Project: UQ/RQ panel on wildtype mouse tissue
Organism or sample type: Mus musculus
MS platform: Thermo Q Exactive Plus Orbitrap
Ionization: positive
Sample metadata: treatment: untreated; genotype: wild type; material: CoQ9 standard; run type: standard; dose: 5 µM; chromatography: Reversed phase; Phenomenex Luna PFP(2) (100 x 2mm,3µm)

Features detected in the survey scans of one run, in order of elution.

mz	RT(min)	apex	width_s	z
765.527	5.75	1.2e4	20	-
784.595	5.75	1.1e4	7	-
947.692	5.76	2.4e4	17	-
880.629	5.76	2.1e4	11	-
661.444	5.76	1.7e4	9	-
976.771	5.76	1.7e4	6	-
971.724	5.76	1.6e4	5	1
789.601	5.76	1.3e4	8	-
777.577	5.76	1.1e4	9	-
966.720	5.76	1.1e4	5	-
735.521	5.77	2.2e4	31	-
645.455	5.77	2.1e4	9	-
977.734	5.77	1.5e4	4	-
970.726	5.77	1.4e4	14	-
656.519	5.77	1.3e4	6	-
700.546	5.77	1.2e4	7	-
697.650	5.77	1.1e4	10	-
763.549	5.77	1.1e4	4	-
639.419	5.78	2.6e4	14	-
787.587	5.78	2.5e4	18	-
901.679	5.78	2.5e4	13	-
902.711	5.78	2.1e4	10	-
631.470	5.78	2.1e4	22	1
614.483	5.78	2.1e4	7	-
950.700	5.78	2.0e4	5	-
827.609	5.78	1.8e4	15	-
623.382	5.78	1.6e4	38	1
674.497	5.78	1.6e4	6	-
864.645	5.78	1.5e4	4	-
900.675	5.78	1.4e4	9	-
849.611	5.78	1.4e4	9	-
700.411	5.78	1.2e4	10	-
734.815	5.78	1.1e4	54	-
945.719	5.79	2.9e4	19	-
693.468	5.79	2.8e4	44	-
757.473	5.79	2.7e4	10	-
843.719	5.79	2.2e4	6	-
783.594	5.79	2.2e4	7	1
944.733	5.79	2.1e4	5	-
707.483	5.79	2.0e4	10	-
845.625	5.79	2.0e4	15	-
864.637	5.79	1.9e4	6	-
611.601	5.79	1.8e4	36	-
755.569	5.79	1.8e4	30	-
880.642	5.79	1.7e4	9	-
759.572	5.79	1.7e4	15	-
691.501	5.79	1.6e4	4	-
761.577	5.79	1.6e4	26	-
749.535	5.79	1.6e4	37	-
656.507	5.79	1.6e4	55	-
803.597	5.79	1.6e4	28	-
668.625	5.79	1.5e4	11	-
617.491	5.79	1.2e4	10	-
646.637	5.79	1.1e4	5	-
717.545	5.81	1.2e4	4	-
879.615	5.82	2.8e4	4	-
953.726	5.82	2.7e4	14	1
926.697	5.82	2.6e4	15	-
774.586	5.82	2.0e4	14	-
838.628	5.82	1.6e4	2	-
782.734	5.82	1.5e4	19	-
758.475	5.82	1.4e4	13	-
825.587	5.83	1.8e4	7	-
958.727	5.83	1.3e4	9	-
856.650	5.84	1.6e4	5	-
847.619	5.84	1.3e4	7	-
962.719	5.84	1.3e4	7	-
758.582	5.84	1.3e4	27	-
757.585	5.84	1.2e4	3	-
943.712	5.85	2.9e4	6	-
785.573	5.85	2.4e4	6	-
878.742	5.85	1.8e4	23	-
839.657	5.86	2.4e4	5	-
903.638	5.86	2.4e4	7	-
930.672	5.86	2.0e4	17	-
901.689	5.86	1.8e4	6	-
821.611	5.86	1.7e4	14	-
853.610	5.86	1.7e4	10	-
904.661	5.86	1.7e4	4	-
970.719	5.86	1.4e4	4	1
794.607	5.86	1.3e4	4	-
670.200	5.86	1.2e4	7	-
602.526	5.86	1.2e4	5	-
928.702	5.87	2.3e4	6	-
644.504	5.89	2.7e4	6	-
642.508	5.89	1.8e4	15	-
829.623	5.89	1.5e4	18	-
674.501	5.89	1.3e4	6	-
710.514	5.90	1.4e4	5	-
690.516	5.91	1.1e4	3	-
614.482	5.95	1.3e4	6	-
673.490	5.96	2.8e4	17	-
944.719	5.96	2.4e4	17	-
963.721	5.96	2.4e4	7	-
904.667	5.96	2.4e4	12	-
827.615	5.96	2.3e4	14	-
802.599	5.96	2.3e4	99	-
954.735	5.96	2.3e4	33	-
957.707	5.96	1.8e4	36	-
661.445	5.96	1.8e4	4	-
800.580	5.96	1.7e4	4	-
614.490	5.96	1.7e4	12	-
900.690	5.96	1.7e4	6	-
970.721	5.96	1.7e4	11	-
845.613	5.96	1.7e4	5	-
946.729	5.96	1.5e4	10	-
834.747	5.96	1.3e4	4	-
771.647	5.97	2.9e4	10	-
644.495	5.97	2.7e4	14	-
973.723	5.97	1.5e4	6	-
633.457	5.97	1.3e4	8	-
609.361	5.97	1.2e4	22	-
805.600	5.97	1.2e4	4	-
757.453	5.98	2.5e4	4	-
787.583	5.98	2.3e4	5	-
728.468	5.98	2.2e4	21	-
842.687	5.98	2.1e4	10	-
835.590	5.98	2.0e4	4	-
825.594	5.98	1.8e4	5	-
851.593	5.98	1.4e4	4	-
960.726	5.98	1.3e4	6	-
600.612	6.00	3.0e4	80	-
840.678	6.00	2.8e4	23	-
872.754	6.00	2.4e4	6	-
648.472	6.00	2.2e4	29	-
952.726	6.00	1.9e4	5	-
772.642	6.00	1.8e4	7	-
964.726	6.00	1.7e4	18	-
732.548	6.00	1.6e4	8	-
971.738	6.00	1.6e4	2	-
877.730	6.00	1.6e4	9	-
976.746	6.00	1.3e4	7	-
694.473	6.00	1.2e4	9	-
963.707	6.02	2.2e4	4	-
861.626	6.02	2.1e4	18	-
608.576	6.02	1.3e4	10	-
976.757	6.02	1.3e4	7	-
700.559	6.02	1.2e4	5	-
840.670	6.03	3.0e4	4	-
811.572	6.03	2.9e4	43	-
952.713	6.03	2.4e4	18	-
825.578	6.03	2.3e4	10	-
859.679	6.03	2.2e4	10	-
764.210	6.03	1.9e4	7	-
751.526	6.03	1.8e4	20	-
803.598	6.03	1.6e4	42	-
846.625	6.03	1.5e4	41	-
747.535	6.03	1.5e4	15	-
716.545	6.03	1.5e4	4	-
974.732	6.03	1.1e4	4	-
600.471	6.04	2.3e4	185	-
837.600	6.04	2.0e4	7	-
879.754	6.04	1.9e4	7	-
853.730	6.04	1.6e4	11	-
651.449	6.04	1.5e4	37	-
849.609	6.04	1.4e4	9	-
879.640	6.05	2.5e4	5	-
730.560	6.05	1.8e4	38	-
814.643	6.06	2.3e4	25	-
874.783	6.06	1.5e4	34	-
796.646	6.06	1.3e4	7	-
899.741	6.07	2.9e4	12	-
714.447	6.07	2.0e4	20	-
930.681	6.07	1.9e4	14	-
843.703	6.07	1.6e4	6	-
759.582	6.07	1.6e4	6	-
615.480	6.07	1.5e4	38	-
646.458	6.07	1.3e4	14	-
833.438	6.08	1.8e4	20	-
633.445	6.08	1.8e4	5	-
662.453	6.08	1.4e4	15	-
850.726	6.08	1.3e4	13	-
836.600	6.08	1.3e4	2	-
733.544	6.08	1.3e4	14	-
617.485	6.08	1.3e4	3	-
958.720	6.08	1.2e4	4	-
830.625	6.08	1.2e4	7	-
677.478	6.09	2.7e4	8	-
890.660	6.09	2.6e4	19	-
793.586	6.09	2.6e4	18	-
950.680	6.09	2.6e4	7	-
835.573	6.09	2.4e4	8	-
671.463	6.09	2.2e4	12	-
626.583	6.09	2.2e4	29	1
902.717	6.09	2.1e4	26	-
702.527	6.09	2.0e4	33	1
856.652	6.09	1.8e4	19	-
731.555	6.09	1.6e4	6	-
642.500	6.09	1.6e4	3	-
820.603	6.09	1.4e4	10	-
746.559	6.09	1.4e4	44	-
812.633	6.09	1.2e4	6	-
834.740	6.09	1.2e4	5	-
700.410	6.09	1.1e4	24	-
818.594	6.09	1.1e4	9	-
956.733	6.09	1.1e4	9	-
639.420	6.10	2.9e4	57	1
655.491	6.10	2.6e4	59	-
821.612	6.10	2.2e4	18	-
721.498	6.10	2.1e4	66	-
888.761	6.10	2.0e4	7	-
757.599	6.10	1.8e4	24	-
650.435	6.10	1.6e4	6	-
750.787	6.10	1.5e4	40	-
607.389	6.10	1.5e4	4	-
838.608	6.10	1.5e4	4	-
689.528	6.10	1.4e4	5	-
862.752	6.10	1.3e4	6	-
717.543	6.10	1.2e4	7	-
694.478	6.10	1.1e4	8	-
738.520	6.10	1.0e4	6	-
760.576	6.11	1.6e4	4	-
858.666	6.13	3.0e4	23	-
953.710	6.13	2.5e4	6	-
633.439	6.13	2.0e4	7	-
747.544	6.13	1.6e4	6	-
765.528	6.13	1.1e4	8	-
983.280	6.14	1.1e4	24	-
796.543	6.16	2.0e4	41	-
877.733	6.16	1.5e4	6	-
661.499	6.16	1.5e4	7	-
794.607	6.16	1.1e4	6	-
644.501	6.17	2.6e4	20	-
761.573	6.17	1.4e4	20	-
731.547	6.17	1.4e4	10	-
642.509	6.18	1.6e4	14	-
962.717	6.18	1.4e4	6	-
810.566	6.18	1.3e4	5	-
667.449	6.18	1.2e4	10	-
903.646	6.19	2.9e4	18	-
654.607	6.19	2.8e4	36	-
902.700	6.19	2.8e4	6	-
699.394	6.19	2.8e4	57	-
944.722	6.19	2.8e4	15	-
901.688	6.19	2.7e4	9	-
840.681	6.19	2.7e4	15	-
817.471	6.19	2.7e4	46	-
842.703	6.19	2.6e4	11	1
965.699	6.19	2.6e4	14	-
967.695	6.19	2.6e4	14	-
819.600	6.19	2.5e4	50	-
835.583	6.19	2.5e4	10	-
783.597	6.19	2.5e4	19	-
959.715	6.19	2.5e4	25	-
714.439	6.19	2.5e4	15	-
645.459	6.19	2.4e4	9	-
864.644	6.19	2.4e4	32	-
900.693	6.19	2.3e4	5	-
814.621	6.19	2.2e4	6	-
760.582	6.19	2.2e4	9	-
659.516	6.19	2.2e4	6	-
853.613	6.19	2.1e4	10	-
975.758	6.19	2.1e4	16	-
845.625	6.19	2.0e4	6	-
735.521	6.19	2.0e4	20	-
827.591	6.19	2.0e4	5	-
847.619	6.19	2.0e4	10	-
604.609	6.19	1.9e4	28	-
970.734	6.19	1.9e4	9	-
675.502	6.19	1.8e4	10	-
758.591	6.19	1.8e4	7	-
812.620	6.19	1.8e4	5	-
601.613	6.19	1.7e4	6	-
692.487	6.19	1.7e4	23	-
607.393	6.19	1.7e4	24	1
705.517	6.19	1.6e4	14	-
973.739	6.19	1.5e4	12	-
826.603	6.19	1.5e4	6	-
832.637	6.19	1.5e4	12	-
851.600	6.19	1.5e4	6	-
606.423	6.19	1.3e4	10	-
704.519	6.19	1.3e4	60	-
968.715	6.19	1.3e4	12	-
779.551	6.19	1.2e4	9	-
790.587	6.19	1.2e4	28	-
977.722	6.19	1.2e4	17	-
602.601	6.19	1.1e4	8	-
631.632	6.19	1.1e4	6	-
800.589	6.20	1.1e4	9	-
947.702	6.21	2.2e4	8	1
710.512	6.21	1.7e4	25	-
781.591	6.21	1.5e4	12	-
608.601	6.21	1.1e4	7	-
809.565	6.22	1.6e4	10	-
631.473	6.23	2.3e4	46	-
928.716	6.23	2.2e4	12	-
810.548	6.23	1.8e4	17	-
880.643	6.23	1.8e4	4	-
748.547	6.23	1.8e4	49	-
952.731	6.23	1.7e4	9	-
973.720	6.23	1.4e4	4	-
890.665	6.24	2.3e4	2	-
901.677	6.24	2.0e4	12	-
758.577	6.24	1.3e4	14	-
774.580	6.25	2.0e4	23	-
735.516	6.25	1.6e4	3	-
955.731	6.25	1.6e4	6	-
836.593	6.25	1.3e4	20	-
812.651	6.25	1.3e4	5	-
603.916	6.27	2.6e4	6	-
660.494	6.27	1.5e4	15	-
904.674	6.27	1.4e4	8	-
830.640	6.27	1.2e4	5	-
672.535	6.28	2.5e4	46	-
716.552	6.28	2.0e4	17	-
614.480	6.28	1.8e4	18	-
689.522	6.28	1.3e4	9	-
851.604	6.28	1.1e4	3	-
679.471	6.29	2.7e4	6	-
930.679	6.30	1.3e4	4	-
827.609	6.32	1.9e4	7	-
731.553	6.32	1.6e4	15	-
842.691	6.33	2.1e4	4	-
845.616	6.33	1.6e4	12	-
771.617	6.33	1.4e4	7	-
962.726	6.33	1.2e4	9	-
609.594	6.33	1.1e4	36	-
809.576	6.34	1.7e4	7	-
784.597	6.34	1.2e4	10	-
850.720	6.34	1.2e4	6	-
793.579	6.35	1.6e4	6	-
735.510	6.35	1.3e4	9	-
903.649	6.36	2.8e4	12	-
813.621	6.36	2.2e4	6	-
849.602	6.36	1.5e4	4	-
874.795	6.36	1.2e4	9	-
706.497	6.37	1.1e4	10	-
675.490	6.38	1.2e4	5	-
837.594	6.39	2.9e4	7	-
827.600	6.39	2.7e4	8	-
835.591	6.39	2.7e4	4	-
797.626	6.39	2.4e4	7	-
971.730	6.39	2.3e4	34	-
774.585	6.39	2.3e4	17	-
825.590	6.39	2.3e4	22	-
645.448	6.39	2.3e4	17	-
847.621	6.39	2.2e4	4	-
877.735	6.39	2.0e4	10	-
959.715	6.39	2.0e4	26	-
770.608	6.39	2.0e4	35	-
732.547	6.39	1.9e4	7	-
633.446	6.39	1.9e4	21	-
829.625	6.39	1.6e4	26	-
691.488	6.39	1.5e4	8	-
675.502	6.39	1.5e4	5	-
652.449	6.39	1.4e4	16	-
973.735	6.39	1.3e4	10	-
667.445	6.39	1.2e4	4	-
716.740	6.39	1.2e4	42	-
900.784	6.39	1.2e4	12	-
820.607	6.39	1.2e4	14	-
772.616	6.39	1.2e4	9	-
602.600	6.39	1.1e4	7	-
782.599	6.39	1.1e4	17	-
789.900	6.39	1.1e4	32	-
717.553	6.39	1.0e4	10	-
648.462	6.40	1.6e4	7	-
617.468	6.40	1.1e4	6	-
805.579	6.40	1.1e4	6	-
756.576	6.40	1.1e4	14	-
789.587	6.41	1.3e4	8	-
666.619	6.43	2.5e4	3	-
847.633	6.43	1.4e4	4	-
670.625	6.44	2.2e4	33	-
660.496	6.44	1.5e4	54	-
777.575	6.44	1.4e4	23	-
968.712	6.44	1.2e4	10	-
635.462	6.45	2.2e4	39	-
846.623	6.45	1.2e4	15	-
614.809	6.46	3.0e4	32	-
785.582	6.46	2.8e4	6	-
677.476	6.46	2.8e4	26	-
947.690	6.46	2.6e4	6	1
965.713	6.46	2.6e4	17	-
814.641	6.46	2.5e4	9	-
950.680	6.46	2.3e4	8	-
835.574	6.46	2.3e4	14	-
732.551	6.46	2.3e4	38	-
707.478	6.46	2.0e4	15	-
809.564	6.46	2.0e4	4	-
817.471	6.46	1.8e4	29	-
671.459	6.46	1.8e4	10	-
648.475	6.46	1.8e4	8	-
735.522	6.46	1.8e4	16	-
838.607	6.46	1.8e4	2	-
751.526	6.46	1.7e4	10	-
961.702	6.46	1.7e4	3	-
642.505	6.46	1.6e4	15	-
765.524	6.46	1.5e4	15	-
877.624	6.46	1.5e4	6	-
946.713	6.46	1.4e4	6	-
844.699	6.46	1.2e4	7	-
958.716	6.46	1.2e4	12	-
646.462	6.46	1.2e4	2	-
729.530	6.46	1.1e4	7	-
689.517	6.46	1.1e4	7	-
834.441	6.46	1.1e4	38	-
743.432	6.46	1.1e4	25	-
625.595	6.46	1.1e4	5	-
692.474	6.46	1.1e4	7	-
